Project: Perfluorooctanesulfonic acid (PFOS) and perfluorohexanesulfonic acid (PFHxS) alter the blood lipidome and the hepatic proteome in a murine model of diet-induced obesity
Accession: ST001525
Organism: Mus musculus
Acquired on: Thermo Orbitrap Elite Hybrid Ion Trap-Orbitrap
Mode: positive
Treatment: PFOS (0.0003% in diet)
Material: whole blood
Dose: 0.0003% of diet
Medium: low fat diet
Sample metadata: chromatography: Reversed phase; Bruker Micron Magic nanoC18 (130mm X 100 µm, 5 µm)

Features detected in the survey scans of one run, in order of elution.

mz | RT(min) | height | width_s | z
909.256 | 52.24 | 9.7e2 | 32 | -
803.157 | 52.24 | 9.4e2 | 15 | -
373.219 | 52.24 | 7.8e2 | 16 | -
361.273 | 52.31 | 4.1e3 | 76 | -
464.313 | 52.31 | 3.2e3 | 117 | -
504.305 | 52.31 | 1.8e3 | 75 | -
650.438 | 52.31 | 9.3e2 | 31 | -
486.201 | 52.31 | 8.4e2 | 21 | -
728.142 | 52.31 | 7.8e2 | 16 | -
361.031 | 52.35 | 1.6e3 | 89 | -
443.929 | 52.35 | 1.6e3 | 42 | -
412.093 | 52.35 | 1.5e3 | 115 | -
413.077 | 52.35 | 1.4e3 | 108 | -
354.347 | 52.35 | 1.3e3 | 46 | -
406.172 | 52.35 | 1.3e3 | 42 | -
812.541 | 52.35 | 1.2e3 | 122 | -
624.198 | 52.35 | 1.1e3 | 83 | -
816.641 | 52.35 | 1.0e3 | 17 | -
452.076 | 52.38 | 1.2e3 | 100 | -
560.131 | 52.38 | 1.1e3 | 45 | -
708.540 | 52.38 | 9.7e2 | 53 | -
493.112 | 52.44 | 1.8e3 | 19 | -
397.172 | 52.44 | 1.2e3 | 42 | -
775.639 | 52.44 | 8.8e2 | 39 | -
375.077 | 52.44 | 8.7e2 | 51 | -
601.518 | 52.44 | 8.1e2 | 35 | -
449.149 | 52.47 | 8.8e3 | 19 | 1
762.594 | 52.47 | 4.5e3 | 58 | -
399.080 | 52.50 | 7.2e3 | 56 | 2
911.143 | 52.50 | 3.5e3 | 78 | 1
601.087 | 52.50 | 2.2e3 | 20 | -
400.578 | 52.50 | 1.4e3 | 72 | -
800.181 | 52.50 | 1.2e3 | 45 | -
530.137 | 52.52 | 2.0e3 | 62 | -
481.262 | 52.52 | 1.2e3 | 51 | -
495.128 | 52.58 | 1.2e4 | 45 | 1
387.193 | 52.58 | 6.0e3 | 45 | 1
417.039 | 52.58 | 5.3e3 | 37 | -
762.598 | 52.58 | 5.0e3 | 43 | -
504.344 | 52.58 | 2.8e3 | 56 | -
